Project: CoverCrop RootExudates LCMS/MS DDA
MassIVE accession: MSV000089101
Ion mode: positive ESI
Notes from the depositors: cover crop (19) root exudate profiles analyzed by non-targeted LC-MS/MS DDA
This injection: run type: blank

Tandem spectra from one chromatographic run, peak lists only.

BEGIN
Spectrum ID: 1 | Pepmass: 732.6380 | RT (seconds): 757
#	m/z	rel. int.
1	133.0936	4
2	164.0940	3
3	175.1281	4
4	185.1178	4
5	265.1704	3
6	287.1569	3
7	337.3070	4
8	339.7214	4
9	357.0472	3
10	394.6974	5
11	435.2520	4
12	443.2210	4
13	443.3131	6
14	448.0343	4
15	459.2421	4
16	472.9078	3
17	521.2794	5
18	561.3926	3
19	589.3066	3
20	613.3492	3
21	615.2299	4
22	633.4247	3
23	646.4189	3
24	650.9490	3
25	652.9351	4
26	687.3798	3
27	730.7571	4
28	732.6434	100
END

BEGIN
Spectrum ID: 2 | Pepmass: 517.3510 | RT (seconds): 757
#	m/z	rel. int.
1	121.1049	100
2	122.9492	19
3	195.1187	13
4	281.0529	13
5	293.2086	17
6	294.1988	55
7	306.0254	12
8	363.1689	17
9	364.1848	17
10	381.9705	31
11	396.3139	15
12	413.2560	15
13	420.2316	27
14	471.0669	12
15	502.1825	22
END

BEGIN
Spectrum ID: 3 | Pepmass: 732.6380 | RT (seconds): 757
#	m/z	rel. int.
1	57.0294	65
2	127.1430	90
3	133.0886	83
4	193.1102	76
5	194.1210	97
6	233.1690	62
7	260.9278	62
8	269.1951	62
9	362.0374	72
10	391.2255	62
11	415.0380	62
12	460.3125	83
13	492.8933	76
14	531.2278	76
15	569.3495	76
16	635.3848	83
17	658.4420	83
18	661.4398	72
19	695.4353	100
20	699.4778	69
END

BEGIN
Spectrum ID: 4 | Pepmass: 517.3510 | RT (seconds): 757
#	m/z	rel. int.
1	135.9581	25
2	175.1177	40
3	222.0596	24
4	230.1566	40
5	255.9503	21
6	261.0612	25
7	281.0536	24
8	317.1959	25
9	363.1821	24
10	364.1933	100
11	371.2732	33
12	377.2811	39
13	383.1444	23
14	419.2307	31
15	427.2787	26
16	450.2048	32
17	471.3659	21
END

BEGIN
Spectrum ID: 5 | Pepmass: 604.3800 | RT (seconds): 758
#	m/z	rel. int.
1	134.0871	24
2	147.1047	41
3	178.0802	24
4	197.0194	32
5	211.1220	43
6	216.9148	29
7	244.1681	35
8	292.1606	28
9	292.1873	100
10	292.2116	76
11	306.1869	46
12	313.2690	22
13	341.2074	28
14	343.2177	38
15	359.2000	22
16	364.8686	24
17	365.1964	22
18	403.9468	28
19	445.0313	26
20	470.2233	35
21	477.3155	39
22	490.3662	30
23	540.2090	24
24	547.3370	37
25	560.3952	67
26	564.3641	29
27	574.4642	32
28	593.5792	26
END

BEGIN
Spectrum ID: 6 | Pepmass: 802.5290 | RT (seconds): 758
#	m/z	rel. int.
1	115.0773	4
2	231.0639	3
3	289.1133	4
4	409.1992	4
5	411.9759	4
6	412.9124	3
7	458.9987	3
8	465.2852	3
9	477.1864	3
10	489.1053	3
11	518.3431	4
12	572.0842	5
13	587.2687	3
14	599.6658	4
15	613.3782	3
16	641.9100	5
17	660.0109	3
18	665.2241	3
19	667.9754	4
20	745.0221	3
21	754.4700	7
22	756.5249	6
23	802.5395	100
END

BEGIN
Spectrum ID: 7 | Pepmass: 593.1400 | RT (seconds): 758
#	m/z	rel. int.
1	221.0736	10
2	221.0880	6
3	223.1697	5
4	229.1008	11
5	245.1140	6
6	258.1284	9
7	266.9985	21
8	267.0127	16
9	267.9935	5
10	268.9797	6
11	281.0563	36
12	289.0349	6
13	294.2812	6
14	311.0254	5
15	326.9628	6
16	350.9772	7
17	355.0737	100
18	356.0669	15
19	356.0796	6
20	357.0639	7
21	379.2567	7
22	379.3482	6
23	401.1531	7
24	414.3207	6
25	422.2506	6
26	462.8890	5
27	552.1887	7
28	571.3433	5
END

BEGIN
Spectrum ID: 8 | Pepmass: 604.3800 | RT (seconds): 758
#	m/z	rel. int.
1	243.1447	46
2	265.1040	50
3	301.9873	26
4	342.1799	39
5	348.2280	74
6	389.3231	26
7	424.4264	40
8	437.2256	73
9	445.2769	40
10	471.2070	100
11	472.2650	27
12	477.3298	27
13	481.2715	27
14	523.2347	29
15	559.3326	26
16	567.2679	34
17	573.3356	26
18	575.8845	27
19	586.2071	53
20	586.5230	43
21	587.4554	31
22	593.3448	39
23	593.4561	27
24	594.9175	27
END

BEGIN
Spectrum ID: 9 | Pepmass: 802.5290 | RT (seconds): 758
#	m/z	rel. int.
1	117.0863	3
2	117.0953	5
3	137.1444	3
4	141.0651	3
5	222.0819	3
6	233.1742	3
7	255.2688	3
8	386.1251	3
9	419.1778	4
10	421.2647	3
11	473.3344	3
12	514.0000	10
13	523.2732	3
14	536.2512	3
15	550.3940	4
16	560.2751	3
17	571.3140	4
18	603.2327	3
19	614.7094	4
20	651.0278	4
21	703.1526	3
22	717.5772	5
23	718.4785	3
24	721.9620	3
25	740.5640	4
26	762.5026	3
27	786.0326	4
28	802.5345	100
END

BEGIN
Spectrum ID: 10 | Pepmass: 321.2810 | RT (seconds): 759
#	m/z	rel. int.
1	69.0712	9
2	83.0897	6
3	83.0957	9
4	93.0699	13
5	95.0849	23
6	96.0862	6
7	109.0997	10
8	109.1065	8
9	111.1174	20
10	121.1060	9
11	135.1192	14
12	149.1302	6
13	151.1553	9
14	170.1642	7
15	195.1041	6
16	211.1320	6
17	221.2301	6
18	236.1530	7
19	248.9865	14
20	251.2334	6
21	265.0122	7
22	265.0216	28
23	265.1692	6
24	281.0533	100
25	282.0558	8
26	292.1242	10
27	293.2148	8
28	293.2344	8
END

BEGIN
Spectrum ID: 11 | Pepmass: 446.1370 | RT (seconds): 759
#	m/z	rel. int.
1	73.0467	24
2	110.0637	21
3	134.9963	25
4	141.9157	14
5	147.0595	14
6	147.0677	73
7	203.1079	17
8	207.0351	30
9	207.0417	17
10	209.0416	27
11	261.0558	17
12	261.0851	13
13	287.9713	14
14	324.9831	15
15	326.9963	21
16	332.1762	14
17	341.0114	23
18	341.2875	14
19	342.0098	32
20	342.0261	100
21	343.0217	23
22	405.2079	22
23	405.2312	22
24	405.2669	14
25	405.3216	39
26	406.3066	14
27	426.1987	14
28	429.2039	19
END

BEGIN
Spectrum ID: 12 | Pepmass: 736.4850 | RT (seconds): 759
#	m/z	rel. int.
1	79.0572	100
2	99.0861	46
3	103.0733	64
4	115.0774	59
5	166.0884	46
6	243.1523	46
7	343.1890	64
8	375.1172	64
9	460.2040	51
10	490.3907	51
11	515.3013	51
12	529.4359	59
13	547.3457	46
14	549.3561	56
15	550.2790	46
16	671.3319	51
17	695.4045	49
18	708.5966	56
19	723.2637	62
END
